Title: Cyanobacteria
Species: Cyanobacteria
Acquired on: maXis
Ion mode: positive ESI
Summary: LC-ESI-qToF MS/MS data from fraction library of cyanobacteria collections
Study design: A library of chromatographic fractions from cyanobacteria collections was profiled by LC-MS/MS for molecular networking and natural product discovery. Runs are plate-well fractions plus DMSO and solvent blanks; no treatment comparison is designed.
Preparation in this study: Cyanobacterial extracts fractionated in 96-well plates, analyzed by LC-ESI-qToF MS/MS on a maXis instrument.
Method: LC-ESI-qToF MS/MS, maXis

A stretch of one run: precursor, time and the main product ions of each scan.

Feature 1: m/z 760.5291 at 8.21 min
m_z: 591.371, intensity: 2 / m_z: 512.855, intensity: 2 / m_z: 412.262, intensity: 4 / m_z: 408.918, intensity: 2 / m_z: 400.238, intensity: 3 /
m_z: 399.214, intensity: 2 / m_z: 387.251, intensity: 6 / m_z: 375.244, intensity: 2 / m_z: 373.257, intensity: 7 / m_z: 372.256, intensity: 38 /
m_z: 371.252, intensity: 100 / m_z: 370.246, intensity: 13 / m_z: 369.236, intensity: 29 / m_z: 327.176, intensity: 3 / m_z: 305.167, intensity: 3 /
m_z: 279.706, intensity: 2 / m_z: 221.116, intensity: 2 / m_z: 107.979, intensity: 2

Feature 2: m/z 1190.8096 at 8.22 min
m_z: 803.535, intensity: 20 / m_z: 802.535, intensity: 23 / m_z: 801.530, intensity: 45 / m_z: 671.252, intensity: 3 / m_z: 621.379, intensity: 3 /
m_z: 583.118, intensity: 3 / m_z: 453.278, intensity: 4 / m_z: 430.268, intensity: 8 / m_z: 414.268, intensity: 5 / m_z: 413.343, intensity: 3 /
m_z: 413.264, intensity: 43 / m_z: 412.260, intensity: 100 / m_z: 403.232, intensity: 3 / m_z: 387.255, intensity: 8 / m_z: 291.135, intensity: 3 /
m_z: 226.958, intensity: 3 / m_z: 217.118, intensity: 3 / m_z: 135.121, intensity: 4

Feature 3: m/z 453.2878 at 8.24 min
m_z: 434.855, intensity: 3 / m_z: 431.270, intensity: 6 / m_z: 430.271, intensity: 6 / m_z: 414.262, intensity: 4 / m_z: 413.263, intensity: 29 /
m_z: 412.328, intensity: 6 / m_z: 412.260, intensity: 100 / m_z: 410.231, intensity: 8 / m_z: 409.232, intensity: 20 / m_z: 409.172, intensity: 4 /
m_z: 387.248, intensity: 5 / m_z: 369.239, intensity: 4 / m_z: 368.944, intensity: 3 / m_z: 363.217, intensity: 5 / m_z: 315.674, intensity: 3 /
m_z: 259.128, intensity: 5 / m_z: 178.094, intensity: 9 / m_z: 178.024, intensity: 4

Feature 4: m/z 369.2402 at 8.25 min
m_z: 369.239, intensity: 100 / m_z: 367.093, intensity: 3 / m_z: 331.257, intensity: 4 / m_z: 330.241, intensity: 5 / m_z: 325.218, intensity: 3 /
m_z: 306.235, intensity: 3 / m_z: 299.168, intensity: 3 / m_z: 264.189, intensity: 3 / m_z: 253.092, intensity: 3 / m_z: 248.864, intensity: 3 /
m_z: 242.078, intensity: 4 / m_z: 228.138, intensity: 4 / m_z: 217.112, intensity: 3 / m_z: 207.141, intensity: 4 / m_z: 191.104, intensity: 3 /
m_z: 184.114, intensity: 3 / m_z: 158.102, intensity: 5 / m_z: 148.085, intensity: 3

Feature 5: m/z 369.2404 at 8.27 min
m_z: 369.238, intensity: 100 / m_z: 367.226, intensity: 7 / m_z: 353.736, intensity: 8 / m_z: 339.181, intensity: 7 / m_z: 335.697, intensity: 6 /
m_z: 331.269, intensity: 8 / m_z: 328.237, intensity: 8 / m_z: 313.183, intensity: 11 / m_z: 285.223, intensity: 7 / m_z: 280.090, intensity: 7 /
m_z: 270.173, intensity: 7 / m_z: 257.116, intensity: 18 / m_z: 223.054, intensity: 6 / m_z: 213.093, intensity: 7 / m_z: 175.007, intensity: 6 /
m_z: 171.111, intensity: 7 / m_z: 164.143, intensity: 6 / m_z: 123.086, intensity: 8

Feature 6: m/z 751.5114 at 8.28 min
m_z: 409.244, intensity: 3 / m_z: 389.259, intensity: 9 / m_z: 388.253, intensity: 30 / m_z: 387.250, intensity: 100 / m_z: 385.237, intensity: 3 /
m_z: 369.240, intensity: 10 / m_z: 363.251, intensity: 3 / m_z: 299.157, intensity: 3 / m_z: 286.209, intensity: 3 / m_z: 276.128, intensity: 4 /
m_z: 259.130, intensity: 9 / m_z: 247.124, intensity: 3 / m_z: 220.101, intensity: 10 / m_z: 219.098, intensity: 57 / m_z: 218.129, intensity: 4 /
m_z: 218.089, intensity: 3 / m_z: 178.096, intensity: 3 / m_z: 177.090, intensity: 3

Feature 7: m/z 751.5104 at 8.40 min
m_z: 749.406, intensity: 10 / m_z: 709.366, intensity: 8 / m_z: 473.238, intensity: 6 / m_z: 388.251, intensity: 38 / m_z: 387.247, intensity: 100 /
m_z: 385.230, intensity: 14 / m_z: 384.841, intensity: 6 / m_z: 369.240, intensity: 9 / m_z: 361.263, intensity: 15 / m_z: 319.191, intensity: 7 /
m_z: 299.157, intensity: 9 / m_z: 259.123, intensity: 21 / m_z: 235.136, intensity: 7 / m_z: 220.101, intensity: 6 / m_z: 207.102, intensity: 6 /
m_z: 180.069, intensity: 15 / m_z: 179.068, intensity: 46 / m_z: 175.109, intensity: 7

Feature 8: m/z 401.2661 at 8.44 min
m_z: 401.264, intensity: 100 / m_z: 383.251, intensity: 32 / m_z: 369.243, intensity: 12 / m_z: 359.215, intensity: 15 / m_z: 315.184, intensity: 14 /
m_z: 314.178, intensity: 31 / m_z: 313.178, intensity: 61 / m_z: 304.165, intensity: 17 / m_z: 301.184, intensity: 12 / m_z: 289.178, intensity: 18 /
m_z: 274.178, intensity: 12 / m_z: 272.173, intensity: 72 / m_z: 235.127, intensity: 23 / m_z: 235.074, intensity: 13 / m_z: 232.145, intensity: 12 /
m_z: 231.135, intensity: 42 / m_z: 192.113, intensity: 12 / m_z: 147.118, intensity: 12

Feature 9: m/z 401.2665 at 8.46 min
m_z: 401.263, intensity: 83 / m_z: 399.305, intensity: 8 / m_z: 399.264, intensity: 11 / m_z: 384.253, intensity: 15 / m_z: 383.252, intensity: 29 /
m_z: 359.218, intensity: 8 / m_z: 314.178, intensity: 23 / m_z: 313.175, intensity: 100 / m_z: 290.183, intensity: 10 / m_z: 289.173, intensity: 19 /
m_z: 287.160, intensity: 9 / m_z: 273.177, intensity: 13 / m_z: 272.172, intensity: 80 / m_z: 235.131, intensity: 12 / m_z: 232.140, intensity: 16 /
m_z: 231.133, intensity: 49 / m_z: 195.096, intensity: 10 / m_z: 192.109, intensity: 9

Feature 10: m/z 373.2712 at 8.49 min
m_z: 373.270, intensity: 100 / m_z: 371.251, intensity: 24 / m_z: 368.241, intensity: 4 / m_z: 362.276, intensity: 5 / m_z: 303.899, intensity: 5 /
m_z: 302.890, intensity: 4 / m_z: 287.182, intensity: 4 / m_z: 277.215, intensity: 4 / m_z: 272.864, intensity: 4 / m_z: 263.966, intensity: 4 /
m_z: 259.128, intensity: 4 / m_z: 226.952, intensity: 4 / m_z: 219.099, intensity: 4 / m_z: 214.160, intensity: 4 / m_z: 213.168, intensity: 5 /
m_z: 195.109, intensity: 4 / m_z: 187.107, intensity: 4 / m_z: 133.104, intensity: 6

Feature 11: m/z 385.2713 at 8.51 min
m_z: 385.271, intensity: 100 / m_z: 383.258, intensity: 3 / m_z: 369.241, intensity: 5 / m_z: 332.862, intensity: 2 / m_z: 301.183, intensity: 3 /
m_z: 299.192, intensity: 3 / m_z: 299.165, intensity: 4 / m_z: 260.182, intensity: 4 / m_z: 259.131, intensity: 7 / m_z: 258.162, intensity: 4 /
m_z: 236.099, intensity: 3 / m_z: 220.103, intensity: 3 / m_z: 219.097, intensity: 9 / m_z: 218.127, intensity: 6 / m_z: 215.144, intensity: 2 /
m_z: 179.065, intensity: 5 / m_z: 178.098, intensity: 4 / m_z: 95.051, intensity: 2

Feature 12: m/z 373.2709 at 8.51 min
m_z: 373.271, intensity: 100 / m_z: 371.253, intensity: 28 / m_z: 371.161, intensity: 15 / m_z: 353.699, intensity: 6 / m_z: 348.991, intensity: 6 /
m_z: 344.240, intensity: 7 / m_z: 283.263, intensity: 7 / m_z: 279.241, intensity: 7 / m_z: 258.978, intensity: 6 / m_z: 258.117, intensity: 7 /
m_z: 235.152, intensity: 9 / m_z: 223.110, intensity: 7 / m_z: 219.094, intensity: 6 / m_z: 195.176, intensity: 6 / m_z: 185.093, intensity: 7 /
m_z: 179.107, intensity: 9 / m_z: 169.099, intensity: 6 / m_z: 105.066, intensity: 8
